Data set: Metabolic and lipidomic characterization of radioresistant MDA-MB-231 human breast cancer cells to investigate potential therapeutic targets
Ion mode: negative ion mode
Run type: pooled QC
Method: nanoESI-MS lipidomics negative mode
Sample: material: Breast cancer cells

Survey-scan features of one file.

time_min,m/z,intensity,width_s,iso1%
0.14,566.9,5.8e3,6,-
0.14,551.1,3.7e3,11,-
0.14,606.2,3.3e3,8,-
0.14,719.6,3.0e3,3,54
0.14,837.6,2.8e3,6,-
0.14,885.1,2.8e3,1,-
0.15,568.4,5.1e3,2,-
0.15,722.6,3.6e3,2,44
0.15,1067.0,3.1e3,5,-
0.15,534.3,5.6e3,6,-
0.15,612.8,5.0e3,2,-
0.15,577.8,4.0e3,2,-
0.15,618.1,3.6e3,7,-
0.15,1041.3,3.0e3,5,-
0.15,592.1,5.7e3,7,-
0.15,790.8,3.3e3,2,-
0.15,611.2,6.3e3,5,-
0.15,558.5,6.1e3,5,-
0.15,863.7,3.7e3,1,-
0.15,749.6,3.6e3,5,-
0.15,614.7,3.1e3,5,-
0.15,1062.4,3.0e3,6,-
0.16,761.0,6.5e3,8,-
0.16,509.3,5.4e3,1,-
0.16,512.1,3.2e3,12,-
0.16,583.4,5.2e3,4,-
0.16,558.1,4.2e3,6,-
0.16,1038.7,4.0e3,9,59
0.16,599.9,3.6e3,7,-
0.16,775.9,3.1e3,1,-
0.16,783.6,3.3e3,5,-
0.16,581.2,2.9e3,3,-
0.16,560.6,7.1e3,2,-
0.16,582.9,6.7e3,2,-
0.16,565.8,6.5e3,1,-
0.16,578.3,6.1e3,3,-
0.16,807.0,5.0e3,4,-
0.16,718.7,4.4e3,2,-
0.16,614.4,3.2e3,2,-
0.16,591.3,2.9e3,2,-
0.16,1040.8,2.8e3,6,-
0.16,592.7,2.8e3,4,-
0.17,596.7,4.4e3,1,-
0.17,774.3,3.0e3,3,-
0.17,792.7,2.8e3,2,-
0.17,609.3,5.5e3,1,-
0.17,864.7,3.1e3,3,-
0.17,1061.3,2.9e3,8,-
0.17,785.2,6.8e3,4,-
0.17,608.0,6.0e3,11,-
0.17,567.1,5.1e3,5,-
0.17,559.9,4.9e3,7,-
0.17,569.2,3.2e3,6,54
0.17,1065.9,3.1e3,8,-
0.17,1070.3,2.9e3,9,-
0.17,630.4,3.8e3,6,-
0.17,614.0,4.2e3,7,-
0.18,818.5,5.5e3,7,-
0.18,510.6,4.5e3,6,-
0.18,1065.3,3.8e3,11,-
0.18,616.6,3.5e3,3,-
0.18,761.4,6.0e3,7,-
0.18,887.6,5.6e3,3,-
0.18,748.8,4.8e3,1,-
0.18,834.5,4.4e3,6,-
0.18,775.7,3.5e3,5,-
0.18,613.6,3.5e3,2,-
0.18,1038.1,3.3e3,2,-
0.18,1062.4,3.0e3,3,-
0.18,806.3,3.0e3,2,-
0.18,791.4,2.9e3,3,-
0.18,759.7,6.3e3,1,-
0.18,758.1,5.1e3,9,-
0.18,810.5,4.0e3,9,-
0.18,886.8,3.9e3,1,-
0.18,612.8,3.8e3,2,-
0.18,1064.4,3.2e3,4,-
0.18,792.5,3.1e3,6,-
0.18,577.4,3.1e3,3,-
0.18,607.7,5.1e3,9,-
0.18,533.1,3.6e3,9,-
0.18,552.0,3.3e3,1,-
0.18,593.6,4.4e3,2,-
0.18,810.2,3.4e3,4,-
0.18,776.6,2.9e3,5,-
0.19,539.2,7.0e3,5,-
0.19,612.1,5.8e3,5,-
0.19,789.7,5.6e3,3,-
0.19,761.5,5.2e3,1,72
0.19,591.2,3.5e3,7,-
0.19,1063.4,3.2e3,12,-
0.19,861.6,3.2e3,9,81
0.19,578.1,6.8e3,12,-
0.19,607.0,5.5e3,12,-
0.19,550.1,4.9e3,5,-
0.19,632.8,4.0e3,12,-
0.19,719.6,3.5e3,4,-
0.19,762.1,3.5e3,1,-
0.19,766.5,3.1e3,4,-
0.19,790.4,6.5e3,5,-
0.19,748.6,5.7e3,6,-
0.19,835.6,5.1e3,8,65
0.19,567.8,3.6e3,2,-
0.19,557.0,5.4e3,10,-
0.19,568.3,5.0e3,1,-
0.19,835.8,3.6e3,4,-
0.19,600.1,3.6e3,8,47
0.19,833.4,3.2e3,6,-
0.19,1014.5,3.0e3,7,-
0.19,746.5,2.9e3,3,-
0.20,596.0,6.3e3,5,-
0.20,818.4,5.6e3,5,80
0.20,559.7,5.1e3,7,-
0.20,835.4,4.1e3,4,-
0.20,834.4,3.6e3,6,-
0.20,784.7,3.5e3,3,-
0.20,1066.1,3.2e3,5,-
0.20,598.0,3.1e3,15,-
0.20,816.5,2.9e3,3,-
0.20,640.3,2.8e3,5,-
0.20,817.5,2.8e3,3,-
0.20,804.5,2.8e3,7,-
0.20,718.9,4.7e3,1,54
0.20,784.1,4.3e3,13,-
0.20,888.7,3.8e3,6,-
0.20,631.0,3.7e3,7,-
0.20,812.5,3.0e3,7,71
0.20,749.6,2.8e3,3,-
0.20,886.6,5.8e3,6,-
0.20,808.3,5.7e3,1,-
0.20,578.5,5.7e3,1,-
0.20,790.4,5.2e3,9,52
0.20,759.3,4.9e3,9,-
0.20,718.6,4.9e3,9,-
0.20,599.2,3.0e3,9,-
0.20,565.8,7.2e3,2,-
0.20,568.1,6.7e3,6,46
0.20,861.6,3.6e3,5,-
0.20,593.1,3.3e3,10,-
0.20,622.0,3.0e3,8,-
0.20,582.4,6.4e3,9,-
0.20,887.6,6.4e3,5,-
0.20,759.2,5.2e3,2,-
0.21,611.1,6.6e3,4,-
0.21,609.2,6.2e3,2,-
0.21,758.4,4.3e3,5,-
0.21,549.6,3.3e3,4,-
0.21,623.3,3.0e3,6,-
0.21,837.6,2.8e3,9,-
0.21,626.3,3.0e3,8,-
0.21,575.6,3.0e3,8,-
0.21,589.1,4.2e3,7,-
0.21,807.4,6.4e3,7,-
0.21,590.0,4.9e3,6,-
0.21,596.5,4.8e3,2,-
0.21,632.0,4.1e3,7,-
0.21,776.5,3.3e3,10,-
0.21,595.7,2.9e3,2,-
0.22,509.1,5.9e3,3,-
0.22,761.6,5.1e3,5,-
0.22,576.1,4.3e3,11,-
0.22,789.9,4.0e3,5,-
0.22,1062.5,3.5e3,2,-
0.22,565.8,7.2e3,2,-
0.22,789.4,6.2e3,18,76
0.22,759.5,6.1e3,3,-
0.22,1066.2,4.3e3,13,-
0.22,551.2,4.3e3,5,-
0.22,718.7,3.8e3,1,-
0.22,758.8,3.4e3,5,-
0.22,614.3,3.2e3,2,-
0.22,577.1,3.1e3,3,-
0.22,612.8,4.7e3,7,-
0.22,718.3,3.8e3,1,-
0.22,1066.7,3.6e3,6,-
0.22,750.5,3.2e3,9,-
0.22,766.5,2.9e3,7,77
0.22,773.6,2.7e3,6,-
0.22,863.8,3.7e3,1,-
0.22,552.2,3.5e3,8,-
0.23,807.8,7.2e3,8,-
0.23,587.6,3.8e3,2,-
0.23,762.3,2.9e3,7,58
0.23,748.6,5.5e3,4,-
0.23,886.6,4.9e3,2,-
0.23,888.6,4.7e3,2,-
0.23,836.5,3.9e3,8,-
0.23,607.4,3.6e3,2,-
0.23,539.3,5.9e3,2,-
0.23,559.5,4.8e3,1,-
0.23,590.2,4.7e3,5,-
0.23,550.2,4.2e3,2,-
0.23,864.7,2.9e3,1,68
0.23,1014.5,2.9e3,7,53
0.23,561.5,7.1e3,2,-
0.23,616.0,6.6e3,9,-
0.23,609.2,6.6e3,1,-
0.23,591.1,3.9e3,4,-
0.23,630.2,3.4e3,12,-
0.23,719.7,3.2e3,3,-
